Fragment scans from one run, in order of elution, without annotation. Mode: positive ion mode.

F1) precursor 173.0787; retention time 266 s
(116.9724,136) (133.0193,88) (150.0020,105) (157.0617,157) (170.0776,34) (173.0780,999)

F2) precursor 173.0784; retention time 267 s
(86.0583,189) (109.0978,180) (131.0273,208) (139.9903,156) (173.0782,999)

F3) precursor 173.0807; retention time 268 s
(86.0579,129) (131.0301,246) (173.0773,999)

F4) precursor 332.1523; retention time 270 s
(84.0495,130) (93.0685,139) (101.0217,132) (107.0742,187) (141.0970,126) (149.0591,999) (163.0754,138) (168.9999,136) (204.1160,199) (281.0874,130)

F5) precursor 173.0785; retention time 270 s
(112.9922,113) (139.1130,145) (155.0978,73) (173.0767,999)

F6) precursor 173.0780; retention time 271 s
(75.0350,131) (102.1008,133) (131.0295,86) (145.9750,100) (156.9730,125) (173.0794,999)

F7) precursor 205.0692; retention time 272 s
(75.0433,57) (81.0327,180) (99.0056,999) (102.0599,54) (115.0794,41) (117.0167,71) (157.0401,58) (169.0944,44) (175.0246,570) (205.0689,589)

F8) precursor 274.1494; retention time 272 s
(91.0360,981) (103.0348,642) (121.0672,761) (169.1969,632) (181.0567,568) (196.1423,642) (208.1164,742) (210.9552,632) (241.1814,999) (257.1491,724)

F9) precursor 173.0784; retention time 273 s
(93.0667,149) (103.0752,115) (113.9995,145) (131.0267,141) (138.8660,38) (149.0170,100) (155.0177,121) (167.9493,100) (173.0794,999)

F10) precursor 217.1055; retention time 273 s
(108.0403,184) (155.0700,146) (177.9832,128) (217.1049,999)

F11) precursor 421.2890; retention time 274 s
(165.0882,111) (172.9915,96) (351.0702,98) (385.2164,89) (386.2106,78) (403.2448,171) (403.2814,129) (419.2507,183) (419.2758,179) (421.2879,999)

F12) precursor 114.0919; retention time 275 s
(113.9649,100) (114.0927,999) (114.3538,42)

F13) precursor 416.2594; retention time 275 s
(107.0497,181) (123.1130,145) (127.0777,190) (173.1318,143) (177.0619,136) (211.1324,999) (257.1594,145) (263.0682,170) (363.2769,192) (399.2222,181)

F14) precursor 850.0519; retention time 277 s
(170.1202,80) (293.1811,67) (388.2252,62) (431.9532,71) (441.9969,75) (473.1308,65) (675.9759,161) (808.0024,999) (809.0109,118) (850.0397,303)

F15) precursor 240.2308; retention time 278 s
(97.0953,188) (131.0302,797) (133.0877,223) (140.0668,231) (153.0941,176) (167.0229,202) (182.0052,176) (193.1281,158) (221.1510,208) (240.2344,999)

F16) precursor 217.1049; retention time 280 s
(93.0720,171) (101.0598,187) (154.0165,256) (163.1488,162) (184.0645,162) (199.0590,229) (199.1311,105) (217.1037,999)

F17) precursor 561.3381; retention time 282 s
(99.0444,337) (111.0808,353) (167.0664,377) (243.1681,440) (261.0526,278) (315.1631,293) (447.2636,389) (546.3132,301) (559.3719,301) (561.3362,999)

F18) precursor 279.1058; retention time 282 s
(99.0041,328) (123.1182,247) (149.0240,662) (173.0409,999) (205.0872,200) (219.1894,200) (260.2356,232) (261.2405,337) (277.2193,215) (279.1082,404)

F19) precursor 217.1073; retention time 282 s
(75.0464,102) (123.0827,196) (161.1348,205) (171.1142,111) (185.0470,242) (198.9911,94) (199.0906,120) (217.1084,999)

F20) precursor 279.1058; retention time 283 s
(99.0062,249) (113.0270,159) (113.0926,195) (127.0725,147) (135.0839,287) (173.0404,999) (177.1693,242) (233.0905,159) (261.2452,311) (279.1090,396)

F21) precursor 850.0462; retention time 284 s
(177.0489,88) (213.1712,91) (356.1422,84) (465.2022,83) (563.9807,113) (675.9702,214) (676.9907,86) (808.0030,999) (809.0150,317) (850.0496,264)

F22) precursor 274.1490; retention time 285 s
(91.0395,999) (135.0748,216) (161.0812,164) (167.0608,204) (198.1218,207) (214.9726,155) (221.0358,226) (221.1859,158) (226.1064,179) (239.1613,176)

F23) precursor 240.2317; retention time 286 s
(111.0383,104) (131.0318,593) (163.0765,350) (164.0761,148) (166.9572,89) (167.1363,125) (199.1795,131) (213.0718,84) (224.1723,209) (240.2281,999)

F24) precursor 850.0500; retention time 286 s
(227.1270,72) (299.9277,71) (346.2099,73) (452.9370,70) (563.9556,117) (675.9795,86) (695.9959,85) (807.9936,999) (809.0136,132) (850.0448,298)

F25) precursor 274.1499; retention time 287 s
(91.0376,999) (116.0751,248) (155.1391,265) (167.0845,435) (193.1595,252) (218.2040,230) (241.1318,465) (257.1697,235) (257.2089,320) (259.2271,286)

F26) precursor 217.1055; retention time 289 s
(155.0699,146) (162.0119,157) (181.0966,236) (211.0216,189) (217.1032,999)

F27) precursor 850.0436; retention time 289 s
(209.0855,79) (211.1351,80) (295.1094,91) (359.9489,155) (397.2505,90) (675.9831,145) (695.9692,109) (807.9999,999) (847.4734,167) (850.0500,450)

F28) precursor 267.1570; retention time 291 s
(123.0746,783) (205.1556,486) (244.9152,648) (248.1664,756) (251.2036,999) (252.0372,931)

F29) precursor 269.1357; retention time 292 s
(101.0589,70) (123.0797,55) (128.0560,53) (137.1339,57) (179.0227,62) (183.1801,53) (228.0418,49) (251.1886,104) (256.0937,50) (269.1369,999)

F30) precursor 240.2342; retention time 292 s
(96.9933,112) (98.0965,108) (107.0878,122) (131.0327,489) (137.0279,112) (175.9999,115) (200.2064,162) (223.1299,152) (223.1612,75) (240.2323,999)

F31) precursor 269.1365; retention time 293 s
(127.1501,133) (141.0928,184) (147.1174,121) (167.0901,105) (170.1251,123) (215.0613,109) (253.1639,117) (267.1176,123) (267.1525,155) (269.1388,999)

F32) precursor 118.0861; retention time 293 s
(117.0632,34) (117.0934,244) (118.0856,999)

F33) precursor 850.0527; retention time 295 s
(163.0411,83) (227.2046,85) (227.9308,104) (234.9648,98) (563.9536,119) (675.9747,152) (695.9744,86) (807.9997,999) (809.0056,233) (850.0435,329)

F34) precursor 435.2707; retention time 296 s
(93.0658,115) (100.0869,169) (125.0929,110) (164.1183,149) (205.0813,122) (337.1647,154) (399.2704,122) (415.2376,135) (433.2534,371) (435.2694,999)

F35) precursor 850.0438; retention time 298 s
(175.9951,87) (236.9604,83) (247.1213,92) (471.9493,87) (543.9594,149) (655.9778,85) (675.9747,124) (808.0001,999) (809.0038,158) (850.0450,274)

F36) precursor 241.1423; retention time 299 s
(87.0807,540) (96.9950,592) (107.0835,619) (109.0637,628) (135.1195,371) (162.1401,442) (172.0661,522) (195.1292,371) (225.1459,486) (241.1426,999)

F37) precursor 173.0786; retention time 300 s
(100.0764,103) (115.0063,224) (123.9564,123) (154.9659,76) (155.1096,138) (173.0803,999)

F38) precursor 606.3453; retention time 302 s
(227.1275,635) (383.2097,289) (401.2204,991) (402.2229,383) (415.2401,728) (553.2940,305) (571.3174,999) (572.3138,276) (589.3337,343) (606.3422,394)

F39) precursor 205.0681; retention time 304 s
(98.1034,46) (99.0059,862) (100.0087,60) (102.0167,45) (112.0650,58) (149.0249,53) (152.1503,49) (175.0200,162) (187.0920,45) (205.0686,999)

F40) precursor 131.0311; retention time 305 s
(113.9632,144) (131.0313,999)

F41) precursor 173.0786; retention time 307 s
(115.0339,108) (131.0268,289) (151.0013,142) (155.1067,203) (158.0119,140) (166.9933,142) (173.0785,999)

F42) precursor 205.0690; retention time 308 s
(81.0287,208) (99.0043,999) (115.0715,54) (117.0078,41) (151.0753,35) (157.0450,98) (169.1603,41) (175.0234,456) (187.0981,83) (205.0686,999)

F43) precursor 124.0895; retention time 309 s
(123.0755,161) (123.9521,161) (124.0882,999)

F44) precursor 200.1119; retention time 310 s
(75.0689,116) (91.0402,999) (115.0725,116) (125.0556,67) (153.0952,174) (154.0993,116) (166.1094,172) (173.1224,83) (181.0787,76) (200.1101,69)

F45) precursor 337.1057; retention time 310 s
(175.0470,165) (183.1065,143) (213.1096,145) (223.1355,175) (225.0379,121) (255.1699,175) (295.0692,128) (317.1974,180) (335.2153,891) (337.1075,999)

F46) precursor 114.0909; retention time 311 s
(97.0634,247) (114.0900,999)

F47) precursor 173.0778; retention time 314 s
(105.0686,145) (111.1156,157) (131.0272,121) (148.9787,112) (173.0773,999)

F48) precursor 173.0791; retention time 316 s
(95.0822,106) (98.9796,125) (114.0634,113) (128.0787,90) (131.0283,80) (149.0089,95) (155.1078,74) (156.1037,78) (173.0779,999)

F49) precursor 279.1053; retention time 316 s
(81.0311,139) (95.0863,107) (107.0716,102) (149.0210,124) (173.0447,999) (175.1535,96) (259.2079,152) (261.2432,170) (277.2205,244) (279.1033,255)

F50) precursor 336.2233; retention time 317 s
(95.0481,132) (123.0786,202) (127.0783,142) (167.1123,155) (171.1062,128) (184.0771,175) (225.2203,122) (291.1871,128) (300.2304,132) (336.2266,999)

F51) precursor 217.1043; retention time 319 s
(172.1730,38) (174.1211,290) (183.1401,211) (200.1730,199) (217.1037,999)

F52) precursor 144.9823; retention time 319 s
(98.9858,158) (121.9697,171) (144.9807,999)

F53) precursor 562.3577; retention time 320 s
(95.0874,337) (149.0629,341) (155.0978,375) (385.2140,371) (527.3162,999) (531.3202,413) (533.8307,362) (559.3249,421) (560.3582,346) (562.3573,712)

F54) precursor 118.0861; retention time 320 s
(101.1533,41) (118.0865,999)

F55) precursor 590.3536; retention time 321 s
(125.0948,631) (213.1103,523) (227.1296,489) (245.1402,683) (383.2412,545) (385.2222,999) (387.2314,497) (553.3303,661) (555.3050,497) (590.3622,899)

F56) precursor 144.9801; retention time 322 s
(118.0639,250) (121.9670,999) (127.0283,178) (144.9831,701)

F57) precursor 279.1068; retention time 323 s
(99.0047,160) (149.0263,298) (155.0163,179) (163.0326,163) (173.0419,999) (177.1168,215) (260.1969,181) (261.2355,235) (264.2321,223) (277.2168,362)

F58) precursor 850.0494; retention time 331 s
(247.1733,89) (289.1475,85) (503.3246,102) (543.9622,95) (675.9811,313) (807.9954,999) (808.9898,250) (813.4634,86) (830.4543,90) (850.0485,285)

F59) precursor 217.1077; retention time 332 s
(123.1193,172) (141.0536,166) (162.0660,107) (173.0869,107) (181.0787,203) (181.1188,138) (194.0701,169) (199.0960,172) (200.1955,152) (217.1063,999)

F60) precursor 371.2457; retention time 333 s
(85.0672,209) (125.0909,200) (149.0616,151) (262.2197,169) (277.2217,164) (291.2017,162) (325.9811,149) (335.2114,171) (337.2418,151) (371.2437,999)

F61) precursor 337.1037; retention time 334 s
(107.0917,54) (148.1133,91) (152.0609,82) (175.0672,57) (184.0699,73) (279.1211,72) (282.2860,81) (319.2919,90) (335.2163,80) (337.1044,999)

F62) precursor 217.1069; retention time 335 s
(108.0424,118) (143.0730,115) (158.0501,140) (160.0358,49) (181.0837,145) (185.0699,228) (201.0835,176) (217.1058,999)

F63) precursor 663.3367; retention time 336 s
(147.0384,78) (209.1177,79) (227.1321,95) (294.1919,67) (349.1980,83) (445.2334,65) (628.3705,69) (629.3878,64) (661.3668,122) (663.3366,999)

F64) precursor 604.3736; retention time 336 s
(189.1115,245) (227.1279,739) (381.2315,251) (397.2178,502) (399.2360,844) (400.2390,343) (415.2321,337) (552.3248,206) (569.3316,999) (604.3646,396)

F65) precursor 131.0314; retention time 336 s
(87.0426,178) (99.0049,130) (131.0315,999)

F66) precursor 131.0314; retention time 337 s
(102.0936,194) (113.9580,95) (131.0298,999)

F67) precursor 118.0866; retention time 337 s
(117.0636,230) (118.0845,999)

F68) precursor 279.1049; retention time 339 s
(98.9996,76) (107.0698,121) (149.0233,85) (163.1449,87) (173.0445,999) (203.1782,97) (205.0876,160) (261.2462,260) (262.1847,87) (277.2159,209)

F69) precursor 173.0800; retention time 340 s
(126.0990,238) (139.1095,170) (146.9996,197) (173.0788,999)

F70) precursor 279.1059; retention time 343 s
(97.0246,96) (107.0673,127) (149.0279,136) (155.1063,143) (173.0439,999) (173.1284,95) (203.1784,140) (213.0894,104) (244.1560,125) (261.2453,114)

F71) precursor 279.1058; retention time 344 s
(95.0872,115) (99.0004,193) (125.1027,110) (139.0707,113) (149.0174,117) (173.0413,999) (238.9598,103) (261.2401,246) (277.1761,138) (279.1056,347)

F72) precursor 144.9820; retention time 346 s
(121.9660,999) (144.9809,300)

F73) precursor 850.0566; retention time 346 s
(183.1021,93) (236.9660,126) (452.1989,98) (675.9571,105) (676.9723,200) (808.0017,999) (809.0037,170) (809.0230,187) (848.4936,142) (850.0446,465)

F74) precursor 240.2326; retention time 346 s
(131.0374,199) (138.9748,126) (163.0797,79) (178.0338,150) (185.0294,117) (203.0736,141) (216.9169,108) (221.1526,121) (240.2355,999)

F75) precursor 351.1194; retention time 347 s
(90.9806,518) (125.0979,496) (171.1118,473) (183.1009,571) (183.2023,496) (243.1396,691) (254.1813,541) (306.2206,646) (334.2701,496) (335.2943,999)

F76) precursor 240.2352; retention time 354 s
(131.0311,190) (139.0416,71) (163.0772,197) (167.0244,115) (199.1687,113) (207.1676,82) (211.2062,67) (212.2067,155) (217.0697,119) (240.2316,999)

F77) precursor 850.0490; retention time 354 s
(109.0651,102) (184.0711,153) (319.9318,116) (320.9191,102) (655.9494,95) (675.9866,141) (807.9985,999) (809.0082,165) (847.4944,127) (850.0492,216)

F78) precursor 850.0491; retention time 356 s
(151.0741,100) (265.1424,74) (297.9288,79) (559.3193,84) (563.9711,74) (807.9985,999) (809.0040,280) (846.4694,113) (847.4976,120) (850.0539,592)

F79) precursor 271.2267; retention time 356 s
(81.0703,313) (123.1202,313) (130.0843,397) (149.1332,385) (157.1014,343) (166.1613,373) (225.2233,331) (235.2016,999) (252.2370,445) (253.2139,355)

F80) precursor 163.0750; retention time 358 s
(95.0507,30) (105.0329,485) (106.0404,91) (163.0768,999)

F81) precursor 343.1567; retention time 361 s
(99.0459,140) (163.0754,999) (164.0758,215) (190.0954,113) (191.1497,113) (247.2455,87) (261.0522,112) (309.2117,112) (326.0168,122) (341.2281,156)

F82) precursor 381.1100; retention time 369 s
(123.0433,261) (147.1206,308) (175.0926,261) (189.0863,278) (203.1345,274) (243.2131,253) (268.1534,236) (337.2927,215) (345.1469,308) (381.1143,999)

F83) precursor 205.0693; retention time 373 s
(95.0895,61) (99.0049,999) (100.0103,44) (147.0816,66) (157.0458,86) (169.0807,108) (175.0211,550) (176.0255,104) (195.0192,53) (205.0676,843)

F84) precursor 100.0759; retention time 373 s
(100.0771,999) (100.1104,229) (100.2864,131)

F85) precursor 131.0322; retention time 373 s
(102.0750,147) (113.9660,138) (131.0317,999)

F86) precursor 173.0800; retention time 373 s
(131.0243,76) (144.8734,30) (173.0770,999)

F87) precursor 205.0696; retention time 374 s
(81.0306,206) (99.0051,999) (100.0097,46) (139.0735,53) (140.0372,57) (157.0495,134) (163.1074,44) (175.0202,412) (201.0113,41) (205.0668,548)

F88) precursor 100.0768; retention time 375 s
(88.0253,195) (100.0757,999)

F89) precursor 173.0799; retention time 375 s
(115.0032,125) (131.0304,188) (173.0791,999)

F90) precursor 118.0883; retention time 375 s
(101.0953,109) (118.0877,999)

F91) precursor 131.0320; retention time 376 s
(97.0259,197) (112.9669,121) (131.0322,999)

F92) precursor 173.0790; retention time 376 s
(131.0367,133) (131.9289,73) (156.0021,117) (157.1150,63) (173.0767,999)

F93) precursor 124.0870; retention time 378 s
(123.0434,116) (124.0389,220) (124.0870,999)

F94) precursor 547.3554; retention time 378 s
(149.0677,295) (193.1224,330) (227.1271,594) (343.2510,719) (369.2340,311) (371.2417,339) (403.2585,405) (513.3416,368) (545.3463,920) (547.3606,999)

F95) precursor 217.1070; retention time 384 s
(163.1154,144) (175.9622,158) (194.0211,153) (199.1702,86) (217.1051,999)

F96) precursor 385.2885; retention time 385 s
(115.0765,96) (196.0864,108) (225.1907,100) (275.1610,83) (354.6793,96) (368.2458,119) (371.2401,82) (383.2292,136) (383.2598,93) (385.2929,999)

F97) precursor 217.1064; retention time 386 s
(147.0797,126) (167.0533,44) (175.0987,106) (199.1011,227) (199.1719,161) (200.0903,145) (217.1058,999)

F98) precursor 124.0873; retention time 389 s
(83.0373,315) (107.0663,230) (124.0884,999)

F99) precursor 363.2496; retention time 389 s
(89.0610,184) (99.0458,161) (161.0184,132) (163.0728,132) (330.2961,104) (339.1019,116) (343.2662,118) (347.3240,113) (361.2249,109) (363.2546,999)

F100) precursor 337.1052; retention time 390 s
(99.0800,80) (178.1456,89) (192.9998,60) (203.1764,70) (233.1850,73) (307.2280,53) (319.2814,111) (335.2663,57) (335.2966,65) (337.1079,999)

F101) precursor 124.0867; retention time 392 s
(83.0603,272) (124.0881,999)

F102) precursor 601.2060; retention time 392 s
(123.0829,50) (221.1418,49) (233.0780,147) (381.0898,120) (415.2449,74) (423.3377,51) (479.1770,177) (599.3459,86) (599.4197,54) (601.1982,999)

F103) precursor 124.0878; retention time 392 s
(105.9538,630) (107.0617,999)

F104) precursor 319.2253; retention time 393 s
(150.0928,105) (158.1608,145) (160.0338,139) (264.2474,167) (283.1465,152) (283.2637,276) (302.0891,141) (303.1964,122) (317.2039,146) (319.2231,999)

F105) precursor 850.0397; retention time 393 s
(107.0826,118) (161.1318,163) (543.9715,99) (655.9998,104) (675.9730,101) (807.9999,999) (808.9716,209) (847.5051,132) (848.5146,176) (850.0521,350)

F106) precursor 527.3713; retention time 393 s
(119.0820,275) (177.1638,241) (185.1302,278) (187.1458,999) (209.1293,241) (227.1251,475) (228.1260,210) (245.1410,391) (337.2881,241) (339.2889,218)

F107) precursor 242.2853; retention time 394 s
(102.0900,92) (111.0832,88) (114.1445,78) (123.1170,67) (149.1309,72) (157.0481,110) (185.1056,94) (201.1885,88) (226.1524,88) (242.2866,999)

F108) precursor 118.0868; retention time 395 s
(117.0201,163) (118.0641,185) (118.0852,999) (118.1228,208)

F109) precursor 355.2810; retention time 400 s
(105.0324,30) (107.0831,29) (139.1093,38) (212.1080,32) (219.1706,34) (291.1912,40) (331.3004,159) (332.3045,38) (349.3084,39) (355.2796,999)

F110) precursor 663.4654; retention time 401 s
(95.0495,72) (125.0952,67) (161.1013,92) (165.1360,77) (223.1518,79) (521.3936,69) (627.4293,93) (660.5055,66) (661.4059,92) (663.4673,999)

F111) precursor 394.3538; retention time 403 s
(119.0877,85) (123.0878,76) (195.1225,198) (196.1274,76) (199.1538,82) (257.2312,81) (273.2224,71) (283.1472,99) (377.3218,999) (378.3313,157)

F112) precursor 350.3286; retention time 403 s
(135.0017,121) (135.0686,96) (151.0966,168) (161.0959,135) (189.1511,112) (207.1024,100) (271.2679,95) (333.3009,999) (334.3023,195) (348.3018,105)

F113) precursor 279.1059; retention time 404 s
(99.0052,117) (107.0717,189) (150.0300,82) (173.0443,999) (175.1482,83) (193.1592,123) (225.1681,86) (261.2403,321) (263.2441,71) (279.1051,254)

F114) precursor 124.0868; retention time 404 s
(123.0439,202) (123.9602,145) (124.0350,209) (124.0874,999)

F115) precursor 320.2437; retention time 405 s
(89.0243,171) (109.1049,60) (145.0872,983) (146.0908,98) (201.1483,601) (229.1503,77) (255.2374,54) (303.2192,999) (303.2899,62) (304.2283,133)

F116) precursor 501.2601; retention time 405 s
(152.0807,180) (177.1289,217) (191.1123,200) (252.9539,187) (285.1235,240) (427.1916,230) (445.2049,342) (467.3394,235) (499.3723,737) (501.2656,999)

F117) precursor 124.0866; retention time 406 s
(123.0859,178) (123.1247,70) (124.0851,999)

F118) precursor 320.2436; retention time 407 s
(89.0241,330) (91.0264,71) (145.0863,999) (146.0852,82) (201.1492,234) (202.1536,102) (229.1510,99) (247.1577,120) (303.2215,602) (304.2255,96)

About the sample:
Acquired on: maXis
Run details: run type: blank
Study: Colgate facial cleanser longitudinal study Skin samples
